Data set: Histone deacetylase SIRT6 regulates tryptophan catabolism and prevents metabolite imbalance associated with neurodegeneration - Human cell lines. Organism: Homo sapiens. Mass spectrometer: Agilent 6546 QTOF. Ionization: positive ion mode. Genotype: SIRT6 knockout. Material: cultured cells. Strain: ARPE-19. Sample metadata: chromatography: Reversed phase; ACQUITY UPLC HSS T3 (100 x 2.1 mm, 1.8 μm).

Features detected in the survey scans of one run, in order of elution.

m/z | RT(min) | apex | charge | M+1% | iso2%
709.078 | 6.91 | 1.0e5 | - | - | -
709.507 | 6.91 | 1.0e5 | - | - | -
907.925 | 6.91 | 1.0e5 | 3 | 146 | -
827.090 | 6.91 | 9.9e4 | 3 | 127 | -
495.088 | 6.91 | 9.9e4 | 3 | 53 | -
992.106 | 6.91 | 9.7e4 | - | - | -
741.879 | 6.91 | 9.5e4 | 2 | 130 | -
989.171 | 6.91 | 9.4e4 | 3 | 144 | -
778.652 | 6.91 | 8.7e4 | - | - | -
778.509 | 6.91 | 8.0e4 | - | - | -
620.695 | 6.91 | 7.2e4 | - | - | -
594.506 | 6.91 | 7.0e4 | - | - | -
778.796 | 6.91 | 6.8e4 | - | - | -
620.820 | 6.91 | 6.6e4 | - | - | -
729.231 | 6.91 | 6.4e4 | - | - | -
778.366 | 6.91 | 6.3e4 | - | - | -
786.211 | 6.91 | 6.3e4 | - | - | -
494.922 | 6.91 | 6.2e4 | 3 | 134 | -
786.068 | 6.91 | 6.0e4 | - | - | -
729.375 | 6.91 | 5.9e4 | - | - | -
786.354 | 6.91 | 5.8e4 | - | - | -
620.945 | 6.91 | 5.6e4 | - | - | -
997.103 | 6.91 | 5.0e4 | - | - | -
785.925 | 6.91 | 4.9e4 | - | - | -
713.929 | 6.91 | 4.9e4 | - | - | -
850.602 | 6.91 | 4.8e4 | - | - | -
729.518 | 6.91 | 4.5e4 | - | - | -
711.503 | 6.91 | 4.3e4 | - | - | -
729.089 | 6.91 | 4.3e4 | - | - | -
708.936 | 6.91 | 4.2e4 | - | - | -
826.923 | 6.91 | 4.2e4 | - | - | -
786.497 | 6.91 | 3.9e4 | - | - | -
711.646 | 6.91 | 3.9e4 | - | - | -
755.528 | 6.91 | 3.7e4 | - | - | -
850.435 | 6.91 | 3.6e4 | 3 | 122 | -
850.936 | 6.91 | 3.6e4 | - | - | -
829.751 | 6.91 | 3.5e4 | 3 | 116 | -
830.252 | 6.91 | 3.4e4 | - | - | -
958.448 | 6.91 | 3.2e4 | - | - | -
711.362 | 6.91 | 3.1e4 | - | - | -
711.789 | 6.91 | 3.0e4 | - | - | -
714.215 | 6.91 | 2.9e4 | - | - | -
999.296 | 6.91 | 2.5e4 | - | - | -
728.211 | 6.93 | 7.3e4 | - | - | -
907.758 | 6.93 | 6.6e4 | 3 | 229 | -
728.044 | 6.93 | 6.2e4 | 3 | 99 | -
916.911 | 6.93 | 6.2e4 | - | - | -
996.903 | 6.93 | 5.4e4 | - | - | -
832.749 | 6.93 | 5.4e4 | - | - | -
624.325 | 6.93 | 5.2e4 | - | - | -
713.785 | 6.93 | 4.7e4 | - | - | -
832.917 | 6.93 | 4.7e4 | - | - | -
997.304 | 6.93 | 4.4e4 | - | - | -
996.703 | 6.93 | 4.3e4 | - | - | -
778.939 | 6.93 | 4.0e4 | - | - | -
916.754 | 6.93 | 4.0e4 | 3 | 169 | -
714.072 | 6.93 | 3.9e4 | - | - | -
713.643 | 6.93 | 3.3e4 | - | - | -
995.701 | 6.93 | 3.3e4 | - | - | -
996.502 | 6.93 | 3.0e4 | - | - | -
999.098 | 6.93 | 2.8e4 | - | - | -
755.905 | 6.95 | 1.5e5 | 2 | 117 | -
863.460 | 6.95 | 1.2e5 | - | - | -
755.780 | 6.95 | 1.1e5 | 1 | 62 | 98
672.250 | 6.95 | 7.8e4 | 3 | 64 | -
672.139 | 6.95 | 6.8e4 | 3 | 87 | -
755.654 | 6.95 | 6.6e4 | - | - | -
672.028 | 6.95 | 5.4e4 | 3 | 130 | -
671.916 | 6.95 | 3.9e4 | - | - | -
833.084 | 6.95 | 3.2e4 | - | - | -
833.252 | 6.95 | 2.4e4 | - | - | -
908.901 | 6.95 | 2.2e4 | - | - | -
907.471 | 6.95 | 2.2e4 | - | - | -
757.657 | 6.97 | 1.3e5 | 2 | 69 | -
757.527 | 6.97 | 8.1e4 | 2 | 125 | -
265.176 | 6.97 | 7.6e4 | - | - | -
529.344 | 6.97 | 6.5e4 | - | - | -
836.921 | 6.97 | 6.4e4 | 2 | 54 | -
909.616 | 6.97 | 5.5e4 | - | - | -
717.648 | 6.97 | 5.4e4 | - | - | -
717.505 | 6.97 | 5.4e4 | - | - | -
909.473 | 6.97 | 5.1e4 | - | - | -
909.330 | 6.97 | 4.9e4 | - | - | -
909.759 | 6.97 | 4.7e4 | - | - | -
837.255 | 6.97 | 4.7e4 | - | - | -
836.754 | 6.97 | 4.6e4 | 3 | 114 | -
883.599 | 6.97 | 4.2e4 | 3 | 86 | -
883.765 | 6.97 | 4.2e4 | - | - | -
909.187 | 6.97 | 4.0e4 | 1 | 58 | -
717.362 | 6.97 | 4.0e4 | - | - | -
717.791 | 6.97 | 3.9e4 | - | - | -
909.902 | 6.97 | 3.6e4 | - | - | -
910.045 | 6.97 | 3.6e4 | - | - | -
909.043 | 6.97 | 3.2e4 | - | - | -
716.080 | 6.97 | 3.2e4 | - | - | -
757.371 | 6.97 | 3.1e4 | - | - | -
736.512 | 6.97 | 2.9e4 | - | - | -
286.175 | 6.97 | 2.8e4 | - | - | -
757.943 | 6.97 | 2.4e4 | - | - | -
884.100 | 6.97 | 2.2e4 | - | - | -
757.908 | 6.99 | 1.1e5 | - | - | -
180.101 | 6.99 | 8.5e4 | - | - | -
868.744 | 6.99 | 7.9e4 | - | - | -
868.601 | 6.99 | 6.5e4 | - | - | -
872.177 | 6.99 | 5.3e4 | - | - | -
872.462 | 6.99 | 5.3e4 | - | - | -
872.319 | 6.99 | 5.2e4 | - | - | -
835.089 | 6.99 | 4.7e4 | 3 | 99 | -
758.406 | 6.99 | 4.7e4 | - | - | -
716.369 | 6.99 | 4.6e4 | - | - | -
872.033 | 6.99 | 4.5e4 | - | - | -
716.225 | 6.99 | 4.0e4 | - | - | -
871.891 | 6.99 | 3.7e4 | - | - | -
716.513 | 6.99 | 3.4e4 | - | - | -
859.095 | 6.99 | 3.2e4 | - | - | -
871.747 | 6.99 | 3.2e4 | - | - | -
858.928 | 6.99 | 3.1e4 | 3 | 99 | -
715.935 | 6.99 | 3.0e4 | - | - | -
834.921 | 6.99 | 2.9e4 | 3 | 144 | -
969.193 | 6.99 | 2.8e4 | - | - | -
736.368 | 6.99 | 2.7e4 | - | - | -
912.467 | 6.99 | 2.4e4 | - | - | -
844.596 | 6.99 | 2.3e4 | - | - | -
848.295 | 6.99 | 2.3e4 | - | - | -
760.402 | 6.99 | 2.0e4 | - | - | -
715.791 | 6.99 | 2.0e4 | - | - | -
716.655 | 6.99 | 1.9e4 | - | - | -
758.970 | 7.02 | 1.5e5 | - | - | -
759.169 | 7.02 | 1.5e5 | - | - | -
868.887 | 7.02 | 1.4e5 | - | - | -
758.771 | 7.02 | 1.3e5 | 1 | 24 | -
158.154 | 7.02 | 1.3e5 | - | - | -
948.461 | 7.02 | 1.2e5 | 2 | 58 | -
337.182 | 7.02 | 1.1e5 | - | - | -
912.898 | 7.02 | 1.1e5 | - | - | -
948.210 | 7.02 | 1.0e5 | 2 | 112 | -
337.382 | 7.02 | 9.3e4 | - | - | -
759.370 | 7.02 | 8.9e4 | - | - | -
561.298 | 7.02 | 7.3e4 | 3 | 102 | -
758.570 | 7.02 | 7.1e4 | 1 | 74 | -
337.583 | 7.02 | 5.4e4 | - | - | -
421.977 | 7.02 | 4.4e4 | - | - | -
912.610 | 7.02 | 3.9e4 | - | - | -
876.608 | 7.02 | 3.6e4 | - | - | -
875.892 | 7.02 | 3.4e4 | 1 | 81 | -
876.751 | 7.02 | 3.2e4 | - | - | -
759.286 | 7.02 | 2.8e4 | - | - | -
848.040 | 7.02 | 2.7e4 | - | - | -
798.912 | 7.02 | 2.5e4 | - | - | -
848.424 | 7.02 | 2.5e4 | - | - | -
848.170 | 7.02 | 2.3e4 | - | - | -
844.742 | 7.02 | 2.2e4 | - | - | -
759.536 | 7.02 | 2.2e4 | - | - | -
913.042 | 7.04 | 1.4e5 | 1 | 78 | -
344.227 | 7.04 | 1.3e5 | - | - | -
799.415 | 7.04 | 5.9e4 | 2 | 56 | -
799.540 | 7.04 | 5.8e4 | 2 | 52 | -
799.163 | 7.04 | 5.4e4 | 2 | 92 | -
876.323 | 7.04 | 4.9e4 | 1 | 47 | -
876.180 | 7.04 | 4.8e4 | 1 | 48 | -
327.201 | 7.04 | 4.3e4 | - | - | -
876.036 | 7.04 | 3.9e4 | - | - | -
845.173 | 7.04 | 3.9e4 | - | - | -
876.465 | 7.04 | 3.5e4 | - | - | -
844.885 | 7.04 | 3.3e4 | - | - | -
175.034 | 7.04 | 3.3e4 | - | - | -
845.028 | 7.04 | 3.2e4 | - | - | -
760.527 | 7.04 | 3.2e4 | - | - | -
799.038 | 7.04 | 3.1e4 | - | - | -
845.314 | 7.04 | 3.0e4 | - | - | -
985.531 | 7.04 | 2.7e4 | 3 | 128 | -
845.455 | 7.04 | 2.3e4 | - | - | -
690.975 | 7.04 | 2.2e4 | - | - | -
845.600 | 7.04 | 2.2e4 | - | - | -
985.365 | 7.04 | 2.0e4 | 3 | 178 | -
913.902 | 7.06 | 1.4e5 | - | - | -
295.128 | 7.06 | 1.0e5 | - | - | -
760.779 | 7.06 | 8.8e4 | - | - | -
293.149 | 7.06 | 8.4e4 | - | - | -
760.654 | 7.06 | 6.5e4 | - | - | -
799.289 | 7.06 | 5.8e4 | 2 | 81 | -
875.749 | 7.06 | 3.2e4 | - | - | -
916.476 | 7.06 | 2.0e4 | - | - | -
538.780 | 7.08 | 1.2e5 | 2 | 34 | -
538.530 | 7.08 | 9.3e4 | 2 | 80 | -
431.226 | 7.08 | 8.6e4 | - | - | -
431.025 | 7.08 | 7.3e4 | - | - | -
934.031 | 7.08 | 5.2e4 | 3 | 145 | -
934.763 | 7.08 | 5.1e4 | - | - | -
872.606 | 7.08 | 4.9e4 | - | - | -
366.163 | 7.08 | 4.8e4 | - | - | -
870.672 | 7.08 | 4.7e4 | - | - | -
344.180 | 7.08 | 4.1e4 | - | - | -
464.205 | 7.08 | 3.8e4 | - | - | -
717.703 | 7.08 | 3.8e4 | 3 | 125 | -
949.876 | 7.08 | 3.4e4 | - | - | -
950.020 | 7.08 | 3.4e4 | - | - | -
875.605 | 7.08 | 3.3e4 | - | - | -
935.364 | 7.08 | 3.0e4 | - | - | -
950.164 | 7.08 | 2.7e4 | - | - | -
949.729 | 7.08 | 2.5e4 | - | - | -
676.808 | 7.08 | 2.5e4 | 3 | 112 | -
949.580 | 7.08 | 2.4e4 | - | - | -
950.305 | 7.08 | 2.3e4 | - | - | -
950.451 | 7.08 | 1.9e4 | - | - | -
935.193 | 7.10 | 1.0e5 | - | - | -
935.336 | 7.10 | 9.5e4 | - | - | -
935.479 | 7.10 | 7.8e4 | - | - | -
934.906 | 7.10 | 7.3e4 | - | - | -
872.750 | 7.10 | 5.8e4 | - | - | -
431.426 | 7.10 | 5.5e4 | - | - | -
479.092 | 7.10 | 5.5e4 | - | - | -
875.177 | 7.10 | 5.3e4 | - | - | -
753.805 | 7.10 | 4.2e4 | - | - | -
753.662 | 7.10 | 4.1e4 | - | - | -
875.462 | 7.10 | 3.7e4 | - | - | -
753.948 | 7.10 | 3.6e4 | - | - | -
879.104 | 7.10 | 3.3e4 | 3 | 99 | -
676.918 | 7.10 | 3.2e4 | - | - | -
830.428 | 7.10 | 3.2e4 | 3 | 120 | -
878.937 | 7.10 | 2.7e4 | 3 | 156 | -
753.519 | 7.10 | 2.6e4 | - | - | -
677.029 | 7.10 | 2.6e4 | - | - | -
916.620 | 7.10 | 2.5e4 | - | - | -
754.091 | 7.10 | 2.3e4 | - | - | -
711.939 | 7.10 | 2.2e4 | - | - | -
872.893 | 7.12 | 8.5e4 | - | - | -
917.050 | 7.12 | 6.2e4 | 1 | 41 | -
917.336 | 7.12 | 6.1e4 | - | - | -
917.193 | 7.12 | 5.6e4 | - | - | -
917.479 | 7.12 | 5.4e4 | - | - | -
917.621 | 7.12 | 4.8e4 | - | - | -
917.763 | 7.12 | 3.9e4 | - | - | -
172.097 | 7.12 | 3.3e4 | - | - | -
712.083 | 7.12 | 2.7e4 | - | - | -
712.226 | 7.12 | 2.6e4 | - | - | -
712.369 | 7.12 | 2.3e4 | - | - | -
879.459 | 7.12 | 2.3e4 | 1 | 64 | 65
764.034 | 7.12 | 2.2e4 | - | - | -
802.671 | 7.12 | 1.9e4 | 2 | 71 | -
873.038 | 7.14 | 1.4e5 | - | - | -
875.035 | 7.14 | 7.9e4 | - | - | -
237.073 | 7.14 | 7.1e4 | - | - | -
414.188 | 7.14 | 6.9e4 | - | - | -
191.626 | 7.14 | 5.9e4 | - | - | -
292.128 | 7.14 | 5.7e4 | - | - | -
877.750 | 7.14 | 4.1e4 | 1 | 74 | -
263.140 | 7.14 | 3.9e4 | - | - | -
917.906 | 7.14 | 2.9e4 | - | - | -
877.323 | 7.14 | 2.7e4 | - | - | -
877.462 | 7.14 | 2.7e4 | - | - | -
802.796 | 7.14 | 2.0e4 | - | - | -
764.538 | 7.16 | 1.5e5 | 2 | 67 | -
764.664 | 7.16 | 1.5e5 | 1 | 12 | -
764.789 | 7.16 | 1.5e5 | - | - | -
764.413 | 7.16 | 1.1e5 | 2 | 104 | -
764.287 | 7.16 | 7.3e4 | 1 | 68 | -
765.162 | 7.16 | 6.7e4 | - | - | -
258.112 | 7.16 | 6.2e4 | - | - | -
878.183 | 7.16 | 6.0e4 | - | - | -
878.038 | 7.16 | 6.0e4 | 1 | 42 | 28
363.162 | 7.16 | 5.4e4 | - | - | -
877.894 | 7.16 | 4.9e4 | 1 | 66 | 38
764.161 | 7.16 | 4.0e4 | - | - | -
878.609 | 7.16 | 3.8e4 | 1 | 88 | -
877.606 | 7.16 | 3.5e4 | - | - | -
879.175 | 7.16 | 2.3e4 | 1 | 67 | 57
877.035 | 7.16 | 2.1e4 | - | - | -
178.061 | 7.18 | 8.6e4 | - | - | -
878.325 | 7.18 | 5.3e4 | - | - | -
878.468 | 7.18 | 5.0e4 | - | - | -
879.318 | 7.18 | 2.0e4 | 1 | 69 | 74
885.179 | 7.18 | 1.9e4 | - | - | -
190.107 | 7.20 | 1.4e5 | - | - | -
320.590 | 7.20 | 1.3e5 | 2 | 41 | -
795.311 | 7.20 | 8.8e4 | - | - | -
212.089 | 7.20 | 8.2e4 | - | - | -
646.281 | 7.20 | 3.6e4 | - | - | -
360.212 | 7.20 | 3.1e4 | - | - | -
259.114 | 7.20 | 3.0e4 | - | - | -
387.168 | 7.20 | 2.9e4 | - | - | -
409.204 | 7.20 | 2.1e4 | - | - | -
318.201 | 7.20 | 2.0e4 | - | - | -
220.063 | 7.22 | 9.9e4 | - | - | -
208.133 | 7.22 | 9.3e4 | - | - | -
181.066 | 7.22 | 7.0e4 | 2 | 22 | -
262.118 | 7.22 | 6.3e4 | - | - | -
273.168 | 7.22 | 3.0e4 | - | - | -
433.204 | 7.22 | 2.8e4 | - | - | -
361.124 | 7.22 | 2.2e4 | - | - | -
832.418 | 7.22 | 2.0e4 | 3 | 76 | -
73.065 | 7.25 | 9.7e4 | - | - | -
166.143 | 7.25 | 6.1e4 | - | - | -
187.073 | 7.25 | 5.2e4 | - | - | -
117.091 | 7.25 | 4.5e4 | - | - | -
160.133 | 7.25 | 4.2e4 | - | - | -
59.049 | 7.25 | 4.0e4 | - | - | -
213.109 | 7.25 | 1.9e4 | - | - | -
388.956 | 7.27 | 1.5e5 | 2 | 48 | -
389.206 | 7.27 | 1.4e5 | - | - | -
518.272 | 7.27 | 1.0e5 | 3 | 83 | -
131.106 | 7.27 | 4.8e4 | - | - | -
529.983 | 7.27 | 4.1e4 | - | - | -
288.191 | 7.27 | 3.8e4 | - | - | -
200.091 | 7.29 | 1.3e5 | - | - | -
388.253 | 7.29 | 1.1e5 | 1 | 22 | -
223.093 | 7.29 | 8.0e4 | - | - | -
302.207 | 7.29 | 4.6e4 | - | - | -
188.073 | 7.29 | 4.5e4 | - | - | -
183.101 | 7.29 | 4.1e4 | - | - | -
328.222 | 7.29 | 3.5e4 | - | - | -
192.032 | 7.29 | 3.4e4 | - | - | -
371.227 | 7.29 | 3.0e4 | - | - | -
233.128 | 7.29 | 2.9e4 | - | - | -
409.182 | 7.29 | 2.5e4 | - | - | -
144.982 | 7.29 | 2.2e4 | - | - | -
218.138 | 7.29 | 2.1e4 | - | - | -
301.975 | 7.29 | 2.0e4 | - | - | -
145.049 | 7.29 | 2.0e4 | - | - | -
357.023 | 7.29 | 1.9e4 | - | - | -
267.167 | 7.31 | 1.1e5 | - | - | -
437.879 | 7.31 | 7.0e4 | 3 | 75 | -
421.174 | 7.31 | 6.6e4 | - | - | -
452.243 | 7.31 | 2.9e4 | - | - | -
86.096 | 7.31 | 2.8e4 | - | - | -
383.228 | 7.31 | 2.6e4 | - | - | -
502.261 | 7.33 | 1.2e5 | 2 | 69 | -
502.512 | 7.33 | 1.1e5 | 2 | 39 | -
225.073 | 7.33 | 6.4e4 | - | - | -
490.130 | 7.33 | 4.7e4 | 1 | 21 | -
669.345 | 7.33 | 4.5e4 | 3 | 107 | -
404.147 | 7.33 | 3.6e4 | - | - | -
441.233 | 7.33 | 2.6e4 | - | - | -
334.139 | 7.35 | 1.0e5 | - | - | -
422.158 | 7.35 | 6.2e4 | 1 | 24 | -
321.987 | 7.35 | 4.6e4 | - | - | -
346.196 | 7.35 | 3.9e4 | - | - | -
628.376 | 7.35 | 3.6e4 | - | - | -
320.123 | 7.37 | 6.1e4 | - | - | -
588.952 | 7.37 | 5.2e4 | 3 | 94 | -
467.195 | 7.37 | 4.7e4 | 1 | 31 | -
398.135 | 7.37 | 3.5e4 | - | - | -
376.153 | 7.37 | 3.1e4 | - | - | -
213.073 | 7.37 | 1.9e4 | - | - | -
227.088 | 7.37 | 1.8e4 | - | - | -
73.065 | 7.39 | 7.0e4 | - | - | -
407.188 | 7.39 | 5.8e4 | - | - | -
402.232 | 7.39 | 2.8e4 | - | - | -
320.160 | 7.39 | 2.1e4 | - | - | -
262.110 | 7.41 | 1.4e5 | - | - | -
614.288 | 7.41 | 1.4e5 | 2 | 58 | -
378.214 | 7.41 | 7.9e4 | - | - | -
192.065 | 7.41 | 5.1e4 | - | - | -
217.154 | 7.41 | 5.0e4 | - | - | -
281.095 | 7.41 | 3.8e4 | - | - | -
625.279 | 7.41 | 3.5e4 | 2 | 64 | -
477.229 | 7.41 | 2.8e4 | 1 | 34 | -
292.102 | 7.41 | 2.0e4 | - | - | -
301.473 | 7.43 | 8.2e4 | - | - | -
384.141 | 7.43 | 5.1e4 | - | - | -
248.131 | 7.43 | 3.3e4 | - | - | -
244.657 | 7.43 | 2.7e4 | - | - | -
115.075 | 7.43 | 2.5e4 | - | - | -
432.279 | 7.45 | 8.8e4 | - | - | -
399.127 | 7.45 | 6.3e4 | - | - | -
379.196 | 7.45 | 5.2e4 | - | - | -
193.143 | 7.45 | 3.5e4 | - | - | -
172.006 | 7.45 | 3.4e4 | - | - | -
415.253 | 7.45 | 3.1e4 | - | - | -
257.099 | 7.45 | 2.6e4 | - | - | -
143.070 | 7.45 | 2.5e4 | - | - | -
404.195 | 7.45 | 2.0e4 | - | - | -
379.222 | 7.47 | 8.4e4 | 2 | 36 | -
229.097 | 7.47 | 5.6e4 | - | - | -
378.164 | 7.47 | 4.2e4 | - | - | -
156.042 | 7.47 | 3.5e4 | - | - | -
257.114 | 7.47 | 2.1e4 | - | - | -
410.104 | 7.50 | 1.1e5 | 2 | 45 | -
691.325 | 7.50 | 7.4e4 | 2 | 78 | -
243.133 | 7.50 | 6.2e4 | - | - | -
290.195 | 7.50 | 2.9e4 | - | - | -
236.163 | 7.50 | 2.5e4 | - | - | -
133.105 | 7.50 | 2.3e4 | - | - | -
265.114 | 7.50 | 2.3e4 | - | - | -
702.316 | 7.50 | 2.0e4 | 2 | 72 | -
426.187 | 7.50 | 1.9e4 | - | - | -
116.143 | 7.52 | 6.8e4 | - | - | -
536.277 | 7.52 | 5.0e4 | 2 | 50 | -
304.211 | 7.52 | 3.4e4 | - | - | -
385.243 | 7.52 | 2.4e4 | - | - | -
211.144 | 7.54 | 6.7e4 | - | - | -
438.237 | 7.54 | 5.2e4 | - | - | -
218.078 | 7.54 | 4.1e4 | - | - | -
272.110 | 7.54 | 3.0e4 | - | - | -
141.958 | 7.54 | 2.2e4 | - | - | -
444.124 | 7.56 | 8.9e4 | - | - | -
178.086 | 7.56 | 8.8e4 | 1 | 13 | -
334.139 | 7.56 | 4.1e4 | - | - | -
282.190 | 7.56 | 3.1e4 | - | - | -
521.255 | 7.56 | 3.1e4 | - | - | -
